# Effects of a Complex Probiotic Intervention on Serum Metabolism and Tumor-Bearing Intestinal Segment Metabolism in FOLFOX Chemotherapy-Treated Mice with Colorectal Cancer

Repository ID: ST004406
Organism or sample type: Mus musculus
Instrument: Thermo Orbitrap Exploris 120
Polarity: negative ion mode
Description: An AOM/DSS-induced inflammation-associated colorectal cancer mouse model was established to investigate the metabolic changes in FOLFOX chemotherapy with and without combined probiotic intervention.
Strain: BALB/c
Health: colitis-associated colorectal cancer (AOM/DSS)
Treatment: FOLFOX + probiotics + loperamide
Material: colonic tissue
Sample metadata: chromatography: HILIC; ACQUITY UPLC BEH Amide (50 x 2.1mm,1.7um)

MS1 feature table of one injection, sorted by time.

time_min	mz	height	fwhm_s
0.86	117.928	2.0e5	24
0.86	337.039	1.6e5	5
0.86	288.928	1.4e5	17
0.86	333.007	1.3e5	3
0.86	179.038	1.3e5	15
0.86	179.988	1.3e5	27
0.86	366.985	1.3e5	3
0.86	255.000	1.2e5	15
0.86	447.204	1.2e5	10
0.86	641.088	1.1e5	16
0.87	471.240	7.9e5	4
0.87	212.017	1.5e5	16
0.88	255.011	3.6e5	13
0.88	204.066	3.4e5	7
0.88	196.985	2.6e5	17
0.88	381.263	2.4e5	3
0.88	382.959	1.8e5	5
0.88	149.027	1.7e5	9
0.88	561.252	1.5e5	13
0.88	202.025	1.4e5	17
0.88	663.266	1.3e5	3
0.88	285.062	1.2e5	13
0.89	257.077	6.3e5	5
0.89	253.996	3.0e5	19
0.89	320.072	2.4e5	4
0.89	203.022	1.5e5	19
0.89	402.006	1.5e5	15
0.89	673.281	1.4e5	11
0.89	142.050	1.2e5	16
0.89	308.098	1.1e5	5
0.91	117.055	1.4e6	8
0.91	323.087	4.5e5	7
0.91	369.006	4.2e5	15
0.91	181.011	3.7e5	17
0.91	171.102	3.2e5	11
0.91	271.074	3.0e5	4
0.91	147.066	1.4e5	6
0.91	211.021	1.3e5	11
0.91	387.068	1.2e5	9
0.91	272.025	1.2e5	11
0.92	175.024	4.5e5	18
0.92	201.996	2.4e5	13
0.92	288.011	1.8e5	18
0.92	237.060	1.7e5	9
0.92	240.035	1.6e5	13
0.92	451.009	1.5e5	13
0.92	290.986	1.4e5	14
0.92	309.081	1.3e5	6
0.92	568.248	1.3e5	8
0.92	308.985	1.2e5	13
0.92	312.019	1.1e5	11
0.93	391.284	3.1e5	4
0.93	281.088	2.3e5	6
0.93	339.056	2.0e5	5
0.93	85.004	1.4e5	19
0.93	337.122	1.2e5	10
0.94	574.285	8.2e5	5
0.94	557.258	4.9e5	6
0.94	561.290	1.7e5	6
0.94	275.012	1.7e5	15
0.95	155.001	1.4e6	25
0.95	446.238	7.8e5	5
0.95	575.267	7.4e5	6
0.95	465.245	4.6e5	7
0.95	468.220	3.1e5	6
0.95	481.219	2.9e5	7
0.95	484.194	2.6e5	6
0.95	579.240	2.4e5	5
0.95	368.082	2.2e5	11
0.95	183.986	1.8e5	13
0.95	199.959	1.6e5	14
0.95	248.034	1.5e5	29
0.95	466.983	1.5e5	13
0.95	595.210	1.3e5	5
0.95	217.970	1.3e5	13
0.95	236.991	1.2e5	8
0.96	142.020	2.8e5	23
0.96	95.025	2.5e5	40
0.96	263.076	1.9e5	7
0.96	270.985	1.9e5	16
0.96	351.055	1.8e5	10
0.96	479.229	1.6e5	6
0.96	194.990	1.5e5	15
0.97	201.025	1.1e6	21
0.97	100.004	6.0e5	15
0.97	143.991	5.7e5	15
0.97	159.029	5.5e5	11
0.97	144.030	4.2e5	14
0.97	159.965	2.2e5	12
0.97	119.016	1.6e5	24
0.97	328.033	1.4e5	9
0.98	202.071	4.3e5	4
0.98	258.024	3.5e5	13
0.98	533.295	3.2e5	6
0.98	323.061	3.0e5	6
0.98	199.022	2.1e5	17
0.98	307.083	1.9e5	5
0.98	235.973	1.7e5	15
0.98	219.977	1.7e5	15
0.98	90.027	1.5e5	14
0.98	265.066	1.4e5	3
0.98	158.988	1.4e5	15
0.98	337.014	1.3e5	9
0.99	276.035	5.4e5	13
0.99	329.232	5.1e5	13
0.99	432.222	4.4e5	16
0.99	413.162	4.0e5	8
0.99	212.040	3.0e5	9
0.99	340.088	2.4e5	9
0.99	72.009	2.2e5	25
0.99	257.986	1.8e5	14
0.99	554.313	1.6e5	10
0.99	112.015	1.5e5	21
1.00	131.034	1.1e6	11
1.00	275.051	3.5e5	13
1.00	366.132	3.3e5	7
1.00	514.323	3.0e5	5
1.00	84.009	2.2e5	19
1.00	413.055	2.2e5	10
1.00	172.957	2.1e5	15
1.02	217.002	1.2e6	17
1.02	162.939	6.9e5	11
1.02	198.088	1.3e5	3
1.02	101.980	1.3e5	9
1.03	207.952	1.9e5	13
1.03	119.034	1.5e5	9
1.04	287.610	1.9e5	7
1.05	114.019	4.5e5	29
1.05	132.946	2.1e5	3
1.05	118.969	2.0e5	4
1.05	385.015	1.4e5	4
1.06	209.948	9.5e5	5
1.06	135.920	8.2e5	4
1.06	116.972	5.8e5	4
1.06	154.036	4.1e5	20
1.06	137.917	3.3e5	4
1.06	186.983	2.4e5	4
1.06	441.201	1.8e5	3
1.06	168.033	1.8e5	5
1.06	457.174	1.5e5	3
1.06	176.980	1.4e5	3
1.06	192.958	1.3e5	3
1.06	238.048	1.2e5	3
1.06	487.304	1.2e5	4
1.06	72.017	1.1e5	19
1.06	341.111	1.1e5	3
1.07	136.891	1.4e6	6
1.07	228.999	1.4e6	7
1.07	303.137	9.0e5	5
1.07	223.996	7.8e5	4
1.07	121.943	6.4e5	4
1.07	226.983	6.0e5	4
1.07	321.094	5.1e5	3
1.07	135.894	5.0e5	6
1.07	134.047	4.4e5	4
1.07	340.079	4.2e5	4
1.07	822.566	3.8e5	5
1.07	357.996	3.7e5	3
1.07	469.224	3.0e5	9
1.07	373.970	3.0e5	3
1.07	236.092	2.9e5	4
1.07	409.090	2.7e5	4
1.07	224.067	2.7e5	5
1.07	339.113	2.6e5	4
1.07	180.016	2.4e5	11
1.07	790.537	2.3e5	9
1.07	244.022	2.3e5	4
1.07	171.888	2.3e5	3
1.07	245.006	2.2e5	7
1.07	166.860	2.2e5	3
1.07	242.014	2.2e5	7
1.07	245.092	2.0e5	5
1.07	152.883	1.8e5	3
1.07	389.208	1.8e5	3
1.07	137.891	1.6e5	5
1.07	150.886	1.5e5	3
1.07	296.101	1.4e5	3
1.07	126.987	1.4e5	5
1.07	266.043	1.4e5	3
1.07	182.949	1.2e5	3
1.07	872.585	1.2e5	13
1.07	788.519	1.1e5	14
1.08	794.544	1.2e6	6
1.08	792.528	1.0e6	6
1.08	816.529	8.9e5	8
1.08	844.560	8.3e5	5
1.08	818.541	6.0e5	7
1.08	820.559	5.8e5	7
1.08	314.063	5.3e5	4
1.08	182.929	4.9e5	5
1.08	599.151	3.5e5	3
1.08	365.208	3.0e5	4
1.08	842.543	2.5e5	12
1.08	840.528	2.2e5	5
1.08	427.260	2.0e5	5
1.08	168.857	1.9e5	3
1.08	329.190	1.8e5	4
1.08	316.060	1.6e5	3
1.08	226.976	1.5e5	7
1.08	210.999	1.2e5	9
1.08	148.863	1.1e5	3
1.09	367.044	4.5e5	4
1.09	112.896	3.9e5	4
1.09	768.528	3.2e5	8
1.09	146.866	2.8e5	7
1.09	144.869	2.2e5	7
1.11	369.060	3.3e5	5
1.11	152.035	1.6e5	6
1.11	1063.022	1.2e5	5
1.12	200.056	6.5e5	5
1.12	110.024	1.9e5	5
1.12	786.331	1.8e5	9
1.12	697.993	1.5e5	11
1.12	868.559	1.4e5	6
1.12	281.008	1.2e5	3
1.12	847.346	1.2e5	5
1.12	208.974	1.1e5	5
1.13	72.943	6.4e5	16
1.13	193.978	6.2e5	6
1.13	1050.014	5.2e5	15
1.13	942.011	3.7e5	9
1.13	874.670	3.7e5	5
1.13	783.002	3.3e5	7
1.13	281.014	3.0e5	5
1.13	356.981	2.8e5	5
1.13	783.669	2.7e5	11
1.13	328.482	2.6e5	5
1.13	1049.017	2.5e5	10
1.13	301.981	2.5e5	4
1.13	1056.006	2.2e5	11
1.13	1018.009	2.0e5	13
1.13	497.657	2.0e5	5
1.13	354.984	1.9e5	4
1.13	676.997	1.8e5	6
1.13	621.996	1.7e5	5
1.13	802.002	1.6e5	13
1.13	658.664	1.6e5	6
1.13	460.991	1.6e5	5
1.13	1033.014	1.5e5	15
1.13	846.015	1.5e5	4
1.13	1060.025	1.5e5	5
1.13	998.013	1.4e5	5
1.13	622.995	1.4e5	4
1.13	870.676	1.4e5	9
1.13	642.993	1.3e5	5
1.13	1051.512	1.2e5	5
1.13	248.979	1.2e5	5
1.13	74.940	1.2e5	3
1.13	876.002	1.2e5	5
1.13	106.922	1.2e5	6
1.13	246.981	1.2e5	5
1.13	407.987	1.2e5	4
1.13	517.988	1.1e5	5
1.13	270.074	1.1e5	7
1.13	661.326	1.1e5	4
1.14	142.972	9.5e5	7
1.14	140.975	9.5e5	7
1.14	838.003	9.2e5	14
1.14	70.946	8.9e5	12
1.14	195.975	8.8e5	6
1.14	1052.012	7.0e5	15
1.14	836.006	6.3e5	14
1.14	695.995	6.0e5	9
1.14	694.664	5.8e5	7
1.14	695.330	5.6e5	11
1.14	87.972	5.2e5	7
1.14	197.972	4.3e5	5
1.14	693.333	4.1e5	14
1.14	980.010	4.1e5	13
1.14	981.341	4.0e5	11
1.14	1050.681	3.8e5	13
1.14	980.675	3.6e5	13
1.14	329.481	3.4e5	5
1.14	872.672	3.3e5	5
1.14	873.338	3.3e5	7
1.14	89.969	3.3e5	7
1.14	835.340	3.2e5	3
1.14	144.969	3.2e5	7
1.14	1014.681	3.2e5	11
1.14	462.987	3.1e5	5
1.14	982.007	3.1e5	13
1.14	872.008	3.1e5	7
1.14	97.965	3.0e5	6
1.14	1015.346	3.0e5	13
1.14	978.014	2.7e5	14
1.14	515.990	2.7e5	4
1.14	947.004	2.7e5	14
1.14	978.679	2.6e5	15
1.14	355.982	2.5e5	4
1.14	697.327	2.4e5	11
1.14	1048.018	2.3e5	9
1.14	499.654	2.2e5	5
1.14	498.323	2.2e5	11
1.14	409.984	2.2e5	9
1.14	330.479	2.1e5	8
1.14	1105.017	2.1e5	14
1.14	927.672	2.1e5	4
1.14	123.949	2.1e5	6
1.14	659.328	2.1e5	4
1.14	640.995	2.0e5	5
1.14	944.675	2.0e5	13
1.14	982.673	2.0e5	13
1.14	926.341	2.0e5	13
1.14	1054.675	1.9e5	14
1.14	943.344	1.9e5	12
1.14	500.320	1.8e5	5
1.14	1034.345	1.7e5	13
1.14	840.666	1.7e5	12
1.14	977.348	1.7e5	11
1.14	125.946	1.6e5	14
1.14	692.002	1.6e5	12
1.14	625.991	1.5e5	3
1.14	551.326	1.5e5	5
1.14	303.978	1.5e5	5
1.14	731.331	1.5e5	5
1.14	327.484	1.4e5	3
1.14	357.979	1.4e5	5
1.14	782.338	1.4e5	6
1.14	642.327	1.4e5	5
1.14	657.332	1.3e5	4
1.14	250.976	1.3e5	3
1.14	461.989	1.3e5	3
1.14	491.486	1.3e5	3
1.14	552.657	1.3e5	5
1.14	841.995	1.2e5	5
1.14	786.996	1.2e5	13
1.14	284.087	1.2e5	3
1.14	382.484	1.2e5	4
1.14	677.663	1.2e5	13
1.14	930.760	1.1e5	5
1.14	848.010	1.1e5	3
1.14	108.919	1.1e5	7
1.15	944.009	5.6e5	14
1.15	836.672	5.5e5	11
1.15	693.998	5.3e5	11
1.15	696.662	4.0e5	6
1.15	979.344	3.1e5	7
1.15	874.004	3.1e5	5
1.15	1016.676	2.7e5	13
1.15	927.008	2.7e5	4
1.15	834.009	2.5e5	4
1.15	692.668	2.2e5	13
1.15	498.988	2.2e5	14
1.15	641.661	2.0e5	3
1.15	551.992	1.9e5	4
1.15	320.063	1.9e5	4
1.15	800.672	1.8e5	5
1.15	802.667	1.7e5	12
1.15	838.332	1.7e5	7
1.15	925.010	1.7e5	4
1.15	785.666	1.7e5	10
1.15	1035.012	1.7e5	13
1.15	639.665	1.6e5	5
1.15	640.330	1.6e5	4
1.15	943.758	1.5e5	7
1.15	596.493	1.4e5	3
1.15	1025.018	1.2e5	6
1.15	729.333	1.1e5	3
1.16	838.502	2.4e5	14
1.16	657.997	1.8e5	5
1.16	1050.516	1.7e5	6
1.16	929.005	1.4e5	3
1.16	766.667	1.3e5	5
1.16	1019.339	1.3e5	6
1.16	660.661	1.1e5	5
1.16	1017.011	1.1e5	11
1.17	1106.015	1.5e5	14
1.17	1031.017	1.4e5	11
1.17	731.996	1.4e5	10
1.18	916.509	1.5e5	7
1.18	606.991	1.5e5	5
1.19	837.503	3.6e5	12
1.19	835.507	1.8e5	10
1.19	766.002	1.5e5	11
1.19	1012.012	1.3e5	3
1.21	948.003	2.4e5	8
1.21	1031.681	1.7e5	13
1.21	838.252	1.6e5	9
1.21	257.077	1.5e5	5
1.21	1080.018	1.4e5	7
1.21	1050.348	1.3e5	9
1.21	903.759	1.2e5	3
1.22	154.036	4.8e5	6
1.22	410.085	3.5e5	5
1.22	387.192	2.8e5	6
1.22	279.011	2.8e5	6
1.22	198.017	2.7e5	7
1.22	1017.342	2.7e5	13
1.22	1014.013	2.5e5	13
1.22	944.758	2.4e5	7
1.22	1078.014	2.2e5	11
1.22	137.891	1.6e5	7
1.22	182.003	1.5e5	11
1.22	172.024	1.5e5	8
1.22	1010.262	1.4e5	10
1.22	983.339	1.4e5	13
1.22	942.677	1.4e5	12
1.22	198.062	1.3e5	3
1.22	357.996	1.3e5	3
1.22	153.868	1.3e5	12
